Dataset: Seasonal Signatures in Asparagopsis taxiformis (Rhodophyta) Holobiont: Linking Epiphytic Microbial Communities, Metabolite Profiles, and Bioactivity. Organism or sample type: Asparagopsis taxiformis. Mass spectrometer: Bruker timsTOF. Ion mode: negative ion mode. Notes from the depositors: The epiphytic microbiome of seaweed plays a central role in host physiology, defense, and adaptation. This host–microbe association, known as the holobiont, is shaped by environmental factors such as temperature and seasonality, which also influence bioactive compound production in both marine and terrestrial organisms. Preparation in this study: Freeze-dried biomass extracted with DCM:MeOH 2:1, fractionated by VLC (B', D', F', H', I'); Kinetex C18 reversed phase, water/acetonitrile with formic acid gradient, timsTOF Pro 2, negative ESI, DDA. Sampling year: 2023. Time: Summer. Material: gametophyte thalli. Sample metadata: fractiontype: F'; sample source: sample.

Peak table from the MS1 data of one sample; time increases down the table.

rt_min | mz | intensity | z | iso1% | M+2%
5.25 | 142.9173 | 3.3e3 | - | - | -
5.25 | 518.6770 | 3.3e3 | - | - | -
5.25 | 140.9194 | 2.6e3 | - | - | -
5.25 | 408.6903 | 2.4e3 | - | - | -
5.25 | 760.3682 | 2.3e3 | - | - | -
5.25 | 450.7052 | 2.2e3 | - | - | -
5.25 | 292.7479 | 2.1e3 | - | - | -
5.25 | 290.7497 | 1.9e3 | - | - | -
5.25 | 290.9530 | 1.9e3 | - | - | -
5.25 | 468.6118 | 1.9e3 | - | - | -
5.25 | 428.6981 | 1.5e3 | - | - | -
5.28 | 286.7330 | 4.3e3 | - | - | -
5.28 | 394.7252 | 4.1e3 | - | - | -
5.28 | 666.5289 | 3.4e3 | - | - | -
5.28 | 452.5994 | 3.2e3 | - | - | -
5.28 | 504.5770 | 2.7e3 | - | - | -
5.28 | 502.5790 | 2.5e3 | - | - | -
5.28 | 436.6897 | 2.3e3 | - | - | -
5.28 | 456.5950 | 1.9e3 | - | - | -
5.28 | 456.6737 | 1.7e3 | - | - | -
5.28 | 221.0674 | 1.4e3 | - | - | -
5.28 | 386.6873 | 1.3e3 | - | - | -
5.31 | 670.5265 | 5.4e3 | - | - | -
5.31 | 430.6963 | 4.8e3 | - | - | -
5.31 | 672.5235 | 2.9e3 | - | - | -
5.34 | 315.1354 | 5.7e3 | - | - | -
5.34 | 363.1026 | 5.5e3 | - | - | -
5.34 | 286.8119 | 3.5e3 | - | - | -
5.34 | 286.7938 | 2.8e3 | - | - | -
5.34 | 288.7910 | 2.7e3 | - | - | -
5.34 | 430.7598 | 2.3e3 | - | - | -
5.34 | 432.7574 | 2.2e3 | - | - | -
5.34 | 298.6866 | 1.3e3 | - | - | -
5.37 | 290.8078 | 4.6e3 | - | - | -
5.40 | 625.5164 | 5.5e3 | - | - | -
5.40 | 472.6545 | 3.6e3 | - | - | -
5.40 | 492.6604 | 3.3e3 | - | - | -
5.40 | 621.5206 | 2.9e3 | - | - | -
5.40 | 627.5145 | 2.7e3 | - | - | -
5.40 | 490.6631 | 2.4e3 | - | - | -
